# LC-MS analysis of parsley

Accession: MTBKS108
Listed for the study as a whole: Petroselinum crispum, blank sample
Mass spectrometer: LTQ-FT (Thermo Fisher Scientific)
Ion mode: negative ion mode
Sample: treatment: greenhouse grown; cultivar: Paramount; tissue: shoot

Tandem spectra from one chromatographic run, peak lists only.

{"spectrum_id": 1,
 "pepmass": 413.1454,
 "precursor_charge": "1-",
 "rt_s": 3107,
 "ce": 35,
 "mass": [179.0182,194.1459,209.0616,268.1371,269.1112,291.1814,293.1420,335.2621,355.0386],
 "abundance": [9,15,100,11,8,1,1,2,1]}

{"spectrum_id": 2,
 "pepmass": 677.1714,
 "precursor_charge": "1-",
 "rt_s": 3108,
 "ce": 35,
 "mass": [488.1430,587.1970,588.2594,591.1970,592.2385,617.3554,618.2844,633.2465,634.2606,645.2324,659.3292,660.3317],
 "abundance": [1,1,4,2,3,1,2,34,100,2,2,1]}

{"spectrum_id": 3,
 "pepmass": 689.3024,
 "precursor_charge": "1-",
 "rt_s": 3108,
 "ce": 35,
 "mass": [337.2217,355.1992,525.4001,526.4618,527.4211,589.2899,629.1620,647.0829,657.2938,670.6496,671.4302],
 "abundance": [3,2,2,7,1,100,2,2,2,1,1]}

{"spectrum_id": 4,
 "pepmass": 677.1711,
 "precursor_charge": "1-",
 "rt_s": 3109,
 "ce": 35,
 "mass": [487.2333,587.2798,591.2169,617.2302,633.1747,635.3004,659.2914],
 "abundance": [2,4,4,2,100,1,1]}

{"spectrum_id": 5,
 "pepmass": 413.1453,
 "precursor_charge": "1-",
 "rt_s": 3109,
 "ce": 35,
 "mass": [178.9953,194.0222,209.0707,268.0238,269.1709],
 "abundance": [10,16,100,2,1]}

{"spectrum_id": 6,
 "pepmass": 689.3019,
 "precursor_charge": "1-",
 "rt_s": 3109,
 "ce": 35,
 "mass": [337.2294,355.2349,525.5035,526.3918,527.4738,589.2642,629.1283,647.2044,657.3947,671.3856],
 "abundance": [3,1,2,6,1,100,1,2,1,1]}

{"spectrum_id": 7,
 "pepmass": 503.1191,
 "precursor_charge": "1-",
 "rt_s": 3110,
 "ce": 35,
 "mass": [283.1189,284.1255,285.0930,297.1517,298.1392,299.1269,300.1664,313.0732,314.1655,341.1683,342.2776,428.1362,429.2574,443.2262,444.2226,488.1472,489.1760],
 "abundance": [4,12,5,2,16,49,16,2,1,3,1,2,1,16,10,100,70]}

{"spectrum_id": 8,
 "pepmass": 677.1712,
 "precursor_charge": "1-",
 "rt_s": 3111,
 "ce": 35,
 "mass": [487.2255,587.1999,591.2812,617.2157,633.2111,635.1539,644.2824,659.3275],
 "abundance": [1,9,4,3,100,2,1,2]}

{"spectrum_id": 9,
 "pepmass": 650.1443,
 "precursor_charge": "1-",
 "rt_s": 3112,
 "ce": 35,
 "mass": [314.1656,446.1249,472.2485,473.2889,474.1695,481.2411,481.8769,487.1906,502.8271,504.2234,563.0814,587.3018,588.2087,589.5779,590.2366,605.3151,606.2370,607.5161,613.3583,620.3627,631.3773,632.3214],
 "abundance": [15,11,16,39,15,11,12,16,21,25,12,39,11,44,37,41,64,14,28,13,100,91]}

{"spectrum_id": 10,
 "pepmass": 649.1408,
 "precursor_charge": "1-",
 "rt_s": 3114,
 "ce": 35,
 "mass": [473.2696,474.2510,481.1762,503.3104,504.2970,505.2125,506.6994,524.4531,544.9112,587.3007,588.0510,590.3621,601.3104,605.3172,606.2902,608.2241,613.3930,614.3040,618.5339,620.1892,631.2437,632.2670],
 "abundance": [45,21,7,21,16,8,7,9,9,25,14,34,10,19,42,26,14,12,13,13,100,69]}

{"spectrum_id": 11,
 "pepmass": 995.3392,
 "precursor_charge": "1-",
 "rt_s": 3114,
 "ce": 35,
 "mass": [335.3126,399.2415,453.0922,545.3256,813.5198,819.3143,851.3230,858.0745,866.3676,869.5138,908.4822,934.8398,960.0815,963.5571,977.3702],
 "abundance": [14,14,46,24,100,43,22,28,19,20,19,31,30,15,38]}

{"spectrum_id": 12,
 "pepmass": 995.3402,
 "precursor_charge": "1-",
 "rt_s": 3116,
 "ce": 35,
 "mass": [443.2479,475.2238,491.4010,545.2527,563.3926,651.0662,819.1687,856.8463,909.2999,953.3274,977.3459],
 "abundance": [13,13,15,100,14,63,37,26,65,11,53]}

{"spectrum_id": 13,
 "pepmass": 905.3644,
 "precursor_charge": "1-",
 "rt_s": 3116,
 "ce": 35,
 "mass": [269.0468,339.1365,373.2891,499.1685,517.0943,545.1722,552.3732,563.4370,595.0706,605.3224,699.4666,700.5904,724.5831,741.5038,759.4987,805.1024,857.4002,862.3538,875.2381,876.2055,887.1240,887.8096],
 "abundance": [6,10,19,5,12,66,10,5,18,9,6,16,5,22,10,5,12,10,100,38,17,17]}

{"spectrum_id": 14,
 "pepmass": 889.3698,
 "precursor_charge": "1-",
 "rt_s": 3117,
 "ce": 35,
 "mass": [457.0099,510.3254,519.2828,520.4958,544.8502,563.3749,577.2281,605.5729,630.7000,709.3510,711.3419,713.6976,745.5419,753.3499,767.7519,781.0814,785.4810,797.0455,803.1817,845.3226,859.3389,871.1953],
 "abundance": [7,8,10,10,43,15,24,11,11,9,13,7,11,10,14,23,15,16,19,100,22,49]}

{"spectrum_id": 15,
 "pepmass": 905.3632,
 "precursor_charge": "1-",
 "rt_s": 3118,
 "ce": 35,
 "mass": [269.0836,359.2507,399.1458,473.2584,517.3575,519.4276,545.1401,563.2286,611.4412,621.5900,652.7592,729.4354,740.8216,767.4452,768.0612,772.6023,844.5518,875.2435,876.1019,887.6077,888.5067,890.4384],
 "abundance": [14,10,7,16,16,6,63,39,14,15,12,12,7,7,8,15,6,100,11,36,7,6]}

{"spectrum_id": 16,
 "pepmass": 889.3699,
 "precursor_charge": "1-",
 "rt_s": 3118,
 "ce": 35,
 "mass": [306.1359,471.4961,497.3594,519.3011,545.0166,563.1409,569.2933,585.4093,605.4056,631.0900,639.0262,666.5419,712.9887,770.4012,803.3225,827.0456,844.8574,845.5035,853.3758,859.1627,870.6736,871.2934],
 "abundance": [15,14,24,18,28,9,17,10,8,24,10,12,12,13,28,11,85,100,19,22,48,72]}

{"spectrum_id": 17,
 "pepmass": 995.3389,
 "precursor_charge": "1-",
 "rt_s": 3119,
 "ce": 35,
 "mass": [324.1792,347.1799,425.2533,725.6198,744.1611,746.4806,772.6681,798.1670,802.3379,819.4545,820.4075,832.0990,918.5117,920.2772,936.3911,952.1995,978.2728],
 "abundance": [17,55,33,17,31,16,22,39,17,47,76,19,24,42,18,100,88]}

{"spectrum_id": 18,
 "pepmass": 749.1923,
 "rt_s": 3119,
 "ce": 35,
 "mass": [300.1935,523.3031,525.2142,539.1950,570.2282,572.2632,573.2554,607.1656,647.2959,658.3805,661.2455,663.3058,687.0346,689.2697,701.3432,702.9536,704.5399,705.2259,718.7410,719.4078,730.2353,731.3606],
 "abundance": [27,11,9,5,6,8,8,8,24,7,31,6,8,7,16,47,42,100,8,5,8,35]}

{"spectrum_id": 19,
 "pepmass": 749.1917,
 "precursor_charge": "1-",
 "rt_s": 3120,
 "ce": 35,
 "mass": [300.1703,537.3019,587.2224,605.2186,607.2813,646.6436,647.3250,658.2741,659.3717,660.6566,661.2867,687.3555,689.5344,701.1779,702.2877,703.1152,704.4374,705.1140,713.3701,719.3694,730.3063,731.1929],
 "abundance": [21,5,9,3,3,6,15,5,5,6,21,15,6,16,6,9,24,100,3,5,4,14]}

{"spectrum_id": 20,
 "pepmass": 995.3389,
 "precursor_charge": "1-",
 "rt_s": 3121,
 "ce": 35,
 "mass": [595.1373,615.5876,654.6039,667.1569,668.4392,730.6309,746.2445,802.3615,819.1548,830.2054,918.4395,921.1060,952.4551,977.6316],
 "abundance": [36,18,56,24,18,25,46,37,27,22,30,26,100,72]}

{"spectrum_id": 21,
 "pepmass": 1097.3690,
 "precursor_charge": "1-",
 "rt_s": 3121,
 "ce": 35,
 "mass": [419.1522,508.1355,529.1904,606.6608,665.2499,717.1685,721.2087,785.5688,894.1907,919.4669,920.3716,921.6207,951.2699,1025.4021,1034.4828,1049.4301,1051.4387,1052.3673,1053.1230,1074.3950,1078.8899,1079.6383],
 "abundance": [15,10,6,10,4,6,9,15,10,9,53,100,17,4,12,17,6,33,4,7,8,14]}

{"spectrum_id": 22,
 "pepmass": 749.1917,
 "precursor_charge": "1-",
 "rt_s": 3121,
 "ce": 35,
 "mass": [524.6520,573.3419,574.5534,609.3272,629.4027,660.1147,662.0742,663.7177,687.4034,688.1810,689.2005,702.3672,703.7421,704.3795,705.3893,706.2377,707.2143,714.1928,719.4883,720.2722,731.2684,732.3422],
 "abundance": [20,21,14,15,17,24,30,14,18,18,19,30,50,20,89,100,15,22,24,14,35,77]}

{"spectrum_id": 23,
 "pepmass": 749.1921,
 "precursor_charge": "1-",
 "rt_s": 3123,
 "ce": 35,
 "mass": [359.9240,450.2625,505.3210,524.4197,538.3015,546.1136,563.1865,573.4205,587.2286,609.5842,664.1843,688.4696,689.2672,701.4225,702.3731,703.9971,704.9991,706.0893,707.2175,718.5228,731.3008,732.3047],
 "abundance": [11,13,20,15,22,15,11,16,11,16,13,29,18,16,38,31,50,100,13,13,59,38]}

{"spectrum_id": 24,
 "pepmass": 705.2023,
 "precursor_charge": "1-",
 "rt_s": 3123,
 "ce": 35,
 "mass": [563.2902,587.3043,605.1634,606.3077,619.1564,645.0264,647.1508,659.1744,661.1090,673.2154,686.5336,687.2442],
 "abundance": [2,26,11,1,4,1,32,6,100,2,3,39]}

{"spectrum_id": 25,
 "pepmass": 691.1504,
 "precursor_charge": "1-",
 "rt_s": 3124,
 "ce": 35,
 "mass": [259.0952,313.1344,515.3365,532.3431,587.1381,589.3945,590.3633,591.4017,597.2695,614.8016,615.4328,630.0868,631.1525,641.2529,646.5393,647.3273,648.0273,649.0934,658.1401,659.2328,672.6036,673.3275],
 "abundance": [7,4,10,4,6,20,100,16,5,5,15,7,10,6,6,16,5,5,15,21,10,27]}

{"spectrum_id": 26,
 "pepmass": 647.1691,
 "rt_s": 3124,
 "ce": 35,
 "mass": [471.4125,587.2105,605.2746,629.4250],
 "abundance": [3,100,41,3]}

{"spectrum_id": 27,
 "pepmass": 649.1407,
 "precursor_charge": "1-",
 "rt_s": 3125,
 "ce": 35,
 "mass": [315.1960,324.6829,417.2524,473.4178,475.5061,483.3755,487.2754,504.7010,505.3524,507.3277,519.3771,589.6839,590.4694,591.2679,604.8000,607.1531,609.4097,618.4572,619.8359,632.2057,633.3711,636.3204],
 "abundance": [9,3,4,4,44,3,11,13,100,4,7,13,9,12,3,5,8,3,3,28,25,7]}

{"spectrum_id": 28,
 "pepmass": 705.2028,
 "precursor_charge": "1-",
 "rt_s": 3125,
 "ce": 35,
 "mass": [587.1888,605.1865,606.2264,619.2200,647.1459,659.2294,661.1357,673.3729,687.1097],
 "abundance": [23,8,1,2,21,5,100,1,33]}

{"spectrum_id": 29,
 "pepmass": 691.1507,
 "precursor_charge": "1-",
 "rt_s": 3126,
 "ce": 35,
 "mass": [259.1657,355.0953,515.4703,531.3690,532.1802,587.1779,589.4382,590.2924,591.3133,615.4200,630.5634,631.2764,641.0919,646.2120,647.3085,648.1846,658.4130,659.3613,661.0023,668.7481,672.4792,673.2381],
 "abundance": [10,3,7,3,4,3,28,100,22,12,3,8,3,3,9,4,10,15,4,3,4,23]}

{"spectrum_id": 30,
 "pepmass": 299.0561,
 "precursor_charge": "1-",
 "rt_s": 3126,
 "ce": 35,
 "mass": [284.0710],
 "abundance": [100]}

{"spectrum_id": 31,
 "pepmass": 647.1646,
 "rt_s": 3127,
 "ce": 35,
 "mass": [471.2818,587.2009,605.1981,629.1952],
 "abundance": [1,100,34,2]}

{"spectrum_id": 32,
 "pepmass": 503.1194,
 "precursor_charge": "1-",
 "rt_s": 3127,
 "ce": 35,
 "mass": [283.0380,284.1271,297.0262,298.1902,299.1415,313.1063,341.0205,428.1444,443.1866,488.1207,489.1715],
 "abundance": [3,9,2,16,35,2,3,2,16,100,1]}

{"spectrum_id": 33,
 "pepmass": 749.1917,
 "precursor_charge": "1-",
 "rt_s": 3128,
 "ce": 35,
 "mass": [305.0167,371.2798,415.2424,417.2261,501.1802,503.3663,545.7211,575.2374,647.3173,659.2906,661.2217,677.2921,681.5429,690.7462,693.5284,702.2379,707.2159,709.2654,717.0150,720.1983,732.6588,733.4260],
 "abundance": [10,12,22,11,13,13,13,14,12,16,12,10,14,22,11,10,100,34,12,15,33,33]}

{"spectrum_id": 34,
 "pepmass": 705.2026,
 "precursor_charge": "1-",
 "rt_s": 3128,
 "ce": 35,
 "mass": [353.2442,511.3752,530.0045,563.2736,570.2700,584.8571,587.3878,588.3038,606.2228,619.4078,620.1830,626.4848,644.5014,648.1728,659.4412,660.1115,661.5480,662.3773,672.9567,674.3607,687.3178,688.2170],
 "abundance": [4,3,9,6,3,5,9,23,5,5,9,3,3,8,7,31,92,100,3,4,23,60]}

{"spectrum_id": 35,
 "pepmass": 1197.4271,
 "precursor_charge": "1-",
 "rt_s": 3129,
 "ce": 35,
 "mass": [335.2838,425.1363,475.3306,545.2375,563.2546,607.4633,633.4807,651.3755,747.1840,927.5466,967.4618,1003.3962,1021.3148,1035.5682,1077.3154,1117.3613,1135.4502,1179.4171],
 "abundance": [5,5,10,88,56,6,43,32,3,100,4,19,15,12,10,5,17,76]}

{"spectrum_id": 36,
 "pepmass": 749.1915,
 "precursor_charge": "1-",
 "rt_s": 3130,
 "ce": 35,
 "mass": [371.1912,415.0845,545.2827,546.1909,572.2034,574.5292,589.4672,630.2790,631.1082,655.8351,663.3479,665.6052,670.2598,690.1771,691.3099,707.3161,709.1578,720.5719,723.3244,728.7432,732.5911,733.3885],
 "abundance": [25,71,26,25,21,16,13,11,12,12,17,14,12,17,37,100,17,17,14,19,57,12]}

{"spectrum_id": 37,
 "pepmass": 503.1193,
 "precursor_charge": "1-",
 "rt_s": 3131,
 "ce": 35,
 "mass": [283.0773,284.1679,297.1665,298.2473,299.1927,313.2347,326.2786,341.1224,428.2610,443.2037,484.3569,485.4137,488.1252],
 "abundance": [3,9,2,16,33,3,1,2,2,14,1,1,100]}

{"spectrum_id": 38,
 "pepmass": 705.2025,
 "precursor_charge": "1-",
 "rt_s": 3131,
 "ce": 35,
 "mass": [282.1648,385.3873,487.1988,507.1163,546.3135,562.3568,564.2515,587.2684,588.1431,601.2015,605.3695,606.3775,645.5474,648.3781,658.6979,660.0561,661.2250,662.2197,673.1840,674.5209,687.2416,688.2713],
 "abundance": [2,3,2,3,2,2,3,7,22,2,2,6,3,3,3,16,26,100,2,2,16,31]}

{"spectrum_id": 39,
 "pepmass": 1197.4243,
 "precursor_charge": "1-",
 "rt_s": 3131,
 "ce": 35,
 "mass": [457.4644,545.2812,563.2007,564.1255,633.3223,651.3879,831.3757,839.2134,867.1245,895.4690,909.5609,927.4563,1003.1172,1021.0156,1077.6412,1102.9048,1117.2927,1119.3914,1121.3745,1136.9214,1153.6055,1179.2819],
 "abundance": [8,64,21,4,19,16,16,12,7,4,15,100,10,45,13,8,6,6,6,13,6,65]}

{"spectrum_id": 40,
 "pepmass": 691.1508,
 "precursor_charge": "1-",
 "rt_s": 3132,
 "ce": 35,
 "mass": [259.1915,339.0889,471.4838,474.1572,482.3493,515.2897,516.3108,533.4173,534.3226,571.2879,573.3669,589.2972,590.3140,591.3589,615.4517,631.1300,641.2045,647.4036,659.2168,671.7018,673.1622,674.2961],
 "abundance": [23,4,5,4,11,55,7,14,4,5,4,4,28,100,9,22,6,22,38,5,65,22]}

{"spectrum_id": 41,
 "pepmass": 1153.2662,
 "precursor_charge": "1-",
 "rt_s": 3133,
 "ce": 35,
 "mass": [547.1139,563.2664,743.4761,836.7186,896.1775,938.7625,957.4943,973.3499,977.4880,1007.6896,1021.3926,1065.4146,1109.7375,1135.6123],
 "abundance": [48,24,31,100,42,46,15,36,36,30,24,54,33,24]}

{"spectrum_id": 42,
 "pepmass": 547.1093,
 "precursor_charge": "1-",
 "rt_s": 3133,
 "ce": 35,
 "mass": [268.9951,270.1394,271.2225,305.2526,364.0762,387.1698,400.0563,408.0412,409.2247,414.1795,415.1473,442.1357,443.2228,471.1553,485.2896,500.1089,501.1389,502.2830,503.2662,518.7285,528.3110,529.1229],
 "abundance": [100,58,13,9,11,12,10,21,8,14,15,25,30,78,7,40,75,88,16,28,14,12]}

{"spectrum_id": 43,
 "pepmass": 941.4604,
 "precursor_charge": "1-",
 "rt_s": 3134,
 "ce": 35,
 "mass": [299.2910,341.2590,469.0967,499.2527,545.2346,587.1977,647.4942,671.0424,697.2045,699.0627,709.2712,717.5871,719.3069,779.5920,845.7103,855.4400,863.0854,893.4529,897.4005,905.0541,911.3605,923.2742],
 "abundance": [13,15,58,29,35,14,13,100,10,27,14,33,32,12,71,83,40,49,61,14,64,56]}

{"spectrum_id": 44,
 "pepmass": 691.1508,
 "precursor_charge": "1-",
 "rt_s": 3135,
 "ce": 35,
 "mass": [259.2421,346.8300,510.0342,515.2390,533.9860,537.3598,571.2833,591.2453,597.4412,614.9844,615.6859,619.2421,629.2969,631.3349,641.2523,647.3105,649.4175,655.1948,659.2173,660.1324,673.3615,674.4927],
 "abundance": [23,7,7,48,7,8,9,100,8,7,20,11,16,41,15,30,22,11,63,7,54,10]}

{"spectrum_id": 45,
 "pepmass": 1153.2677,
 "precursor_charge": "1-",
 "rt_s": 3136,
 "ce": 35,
 "mass": [415.1579,507.1804,547.2527,678.4291,724.8438,883.4574,1049.5392,1091.5488,1093.9333,1134.3967],
 "abundance": [26,29,81,48,29,100,55,24,37,18]}

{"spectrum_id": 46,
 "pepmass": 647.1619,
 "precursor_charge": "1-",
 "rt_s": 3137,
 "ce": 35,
 "mass": [587.1771,588.2076,605.1680,606.2587],
 "abundance": [9,100,3,42]}

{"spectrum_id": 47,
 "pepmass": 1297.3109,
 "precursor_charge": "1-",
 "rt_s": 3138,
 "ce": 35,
 "mass": [426.3572,733.3221,1024.1284,1120.2119,1135.3818,1250.9531,1267.4495],
 "abundance": [100,48,22,42,24,49,26]}

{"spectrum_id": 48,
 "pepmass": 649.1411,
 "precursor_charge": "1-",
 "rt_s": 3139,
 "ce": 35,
 "mass": [269.1658,283.0861,297.2163,298.1705,299.2113,313.1522,355.0593,455.3334,471.3321,472.4617,473.3770,516.8317,587.1738,588.0845,589.2398,604.5320,606.0880,607.1672,616.8585,621.4488,630.1248,631.4150],
 "abundance": [3,2,2,7,2,65,4,1,2,5,13,3,8,29,100,3,13,57,2,2,4,4]}

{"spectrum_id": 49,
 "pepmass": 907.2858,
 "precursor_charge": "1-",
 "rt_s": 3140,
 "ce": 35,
 "mass": [399.1952,413.2963,417.2927,441.2371,507.2429,537.2533,555.2257,581.2985,595.3211,599.2415,613.3201,623.2669,637.2293,640.7055,641.3420,655.3138,683.2407,707.3214,725.1938,743.2098,863.3412,889.3160],
 "abundance": [16,3,3,2,2,2,17,21,5,100,3,4,3,4,22,3,7,2,6,30,11,5]}

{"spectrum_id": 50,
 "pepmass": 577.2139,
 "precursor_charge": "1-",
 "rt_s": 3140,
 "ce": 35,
 "mass": [241.1497,277.2468,283.9423,284.9918,325.1313,355.1310,373.0493,398.8871,411.0667,415.2254,429.2571,441.1144,445.2031,475.3451,489.3248,509.7194,517.2962,531.1680,533.2582,535.3008,558.4245,559.2797],
 "abundance": [7,1,1,1,1,4,2,1,1,3,14,1,2,1,1,1,32,13,100,27,8,8]}

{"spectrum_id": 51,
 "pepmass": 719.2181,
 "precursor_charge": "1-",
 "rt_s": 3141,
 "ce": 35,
 "mass": [269.1212,431.3162,449.2543,545.1826,546.1537,563.1689,599.2973,701.3464],
 "abundance": [29,1,6,100,1,35,2,2]}

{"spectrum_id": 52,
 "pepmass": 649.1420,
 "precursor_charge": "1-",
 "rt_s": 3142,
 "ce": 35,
 "mass": [269.2241,283.1921,284.0574,297.1277,298.1488,299.1835,313.1292,327.1686,355.1331,472.4012,473.3765,517.1176,587.2864,588.1970,589.1637,604.6371,605.4680,606.2200,607.2545,630.3751,631.3336],
 "abundance": [2,1,1,5,7,5,100,2,13,3,5,3,7,34,38,1,4,18,34,3,3]}

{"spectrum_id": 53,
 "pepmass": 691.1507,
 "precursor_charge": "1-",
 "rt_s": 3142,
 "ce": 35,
 "mass": [399.2168,457.3514,475.4174,517.4539,563.2055,571.4232,589.3307,607.2022,616.7107,617.3548,631.3423,633.3986,639.2260,642.2094,643.5075,649.3692,657.3555,660.2960,661.3557,662.4338,674.4957,675.4077],
 "abundance": [7,4,9,100,4,4,5,6,3,5,6,23,6,3,5,6,13,12,19,3,12,46]}

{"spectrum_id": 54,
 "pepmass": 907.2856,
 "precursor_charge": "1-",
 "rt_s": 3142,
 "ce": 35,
 "mass": [285.1741,373.2873,399.1703,413.1458,417.1804,507.1890,555.3442,581.2618,595.2471,599.3038,613.2336,623.2862,637.1786,641.2802,653.1575,655.0696,683.2421,699.3332,725.2671,743.3076,863.2993,889.2795],
 "abundance": [2,2,14,2,3,4,16,23,4,100,3,3,3,34,2,2,10,3,4,26,11,7]}

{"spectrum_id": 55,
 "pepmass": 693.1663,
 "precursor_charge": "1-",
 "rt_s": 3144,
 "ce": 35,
 "mass": [355.1118,457.3295,475.4071,499.4064,517.4035,607.3003,616.6154,617.3642,621.0328,625.5814,631.2432,632.2164,633.2148,639.3643,643.2061,648.0719,649.2108,657.2408,660.4669,661.2092,674.1589,675.2794],
 "abundance": [3,4,3,4,100,4,4,6,3,3,7,4,18,5,5,4,8,15,7,4,9,48]}

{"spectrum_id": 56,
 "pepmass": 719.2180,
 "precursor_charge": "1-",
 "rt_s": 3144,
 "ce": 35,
 "mass": [269.0552,270.2107,431.2093,449.3123,450.3245,545.2016,546.2314,563.1909,564.1976,599.2216,701.1357],
 "abundance": [35,5,1,7,1,100,25,38,8,2,2]}

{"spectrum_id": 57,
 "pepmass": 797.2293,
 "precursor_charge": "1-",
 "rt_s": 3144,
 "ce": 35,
 "mass": [265.0780,291.1181,307.0707,325.0589,452.9272,471.1679,489.2405,617.2007,621.2276,633.1456,651.3682,652.4205,653.4468,694.4261,709.4312,735.5863,737.2900,752.3099,753.2245,767.3067,778.3480,779.3356],
 "abundance": [1,55,2,75,2,17,8,3,1,100,1,7,1,3,12,1,1,6,4,2,3,2]}

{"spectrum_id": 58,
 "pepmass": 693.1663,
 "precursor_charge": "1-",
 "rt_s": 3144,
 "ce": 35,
 "mass": [355.3483,399.2978,457.2747,473.3259,475.3011,481.2894,517.3093,518.3569,589.5347,599.4179,617.0682,631.3580,633.3143,634.3347,643.2269,649.2621,650.4025,657.1583,661.3110,662.3502,675.2217,676.3740],
 "abundance": [2,3,4,4,4,3,100,27,4,4,7,5,12,4,3,7,2,7,22,4,52,16]}

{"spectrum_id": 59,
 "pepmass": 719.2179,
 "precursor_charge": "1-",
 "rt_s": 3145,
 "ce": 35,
 "mass": [269.1519,270.1127,431.1538,449.2734,450.3762,545.2224,546.1700,563.1068,564.1815,599.1678,701.1479],
 "abundance": [36,4,1,8,1,100,24,35,9,2,1]}

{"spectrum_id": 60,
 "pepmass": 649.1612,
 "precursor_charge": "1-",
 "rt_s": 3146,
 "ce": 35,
 "mass": [269.0073,283.0573,297.1344,298.1326,299.1334,313.1739,327.1707,355.1832,516.9321,587.3953,588.2303,589.1795,605.2277,606.3527,607.1384],
 "abundance": [2,2,5,7,2,100,1,13,4,2,9,10,6,8,19]}

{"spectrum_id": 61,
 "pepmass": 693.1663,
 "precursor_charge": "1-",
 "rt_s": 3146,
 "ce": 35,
 "mass": [355.3094,399.1677,452.9915,517.2771,518.4349,535.3725,601.2209,617.4103,631.0377,633.3980,639.3088,640.3314,643.1828,649.3453,650.3012,651.4088,657.3640,661.2528,662.3231,664.3668,675.2814,676.2485],
 "abundance": [3,3,2,100,20,2,2,4,5,17,2,4,3,8,3,2,9,12,3,3,58,11]}

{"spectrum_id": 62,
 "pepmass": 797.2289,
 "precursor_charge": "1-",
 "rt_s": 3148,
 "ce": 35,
 "mass": [291.1131,307.1591,325.1329,409.2583,453.0767,471.0647,489.2435,587.2646,617.0633,620.5005,621.3429,633.1416,652.4674,653.4613,694.4542,709.3105,733.9428,752.3408,753.2526,767.2812,778.1818,779.4048],
 "abundance": [51,2,75,1,2,17,9,1,2,1,2,100,2,1,1,14,1,7,5,1,1,3]}

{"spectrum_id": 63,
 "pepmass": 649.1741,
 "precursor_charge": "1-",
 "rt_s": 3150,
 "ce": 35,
 "mass": [269.1944,283.0431,284.1584,285.1398,297.1581,298.1038,299.0589,300.1107,313.0724,314.1163,327.2224,355.0188,356.0720,473.4407,474.4508,488.2242,517.9935,589.3831,590.2645,607.2496,608.2010,632.3014],
 "abundance": [2,2,3,2,6,9,14,4,100,99,2,10,16,11,3,2,5,6,20,9,39,3]}
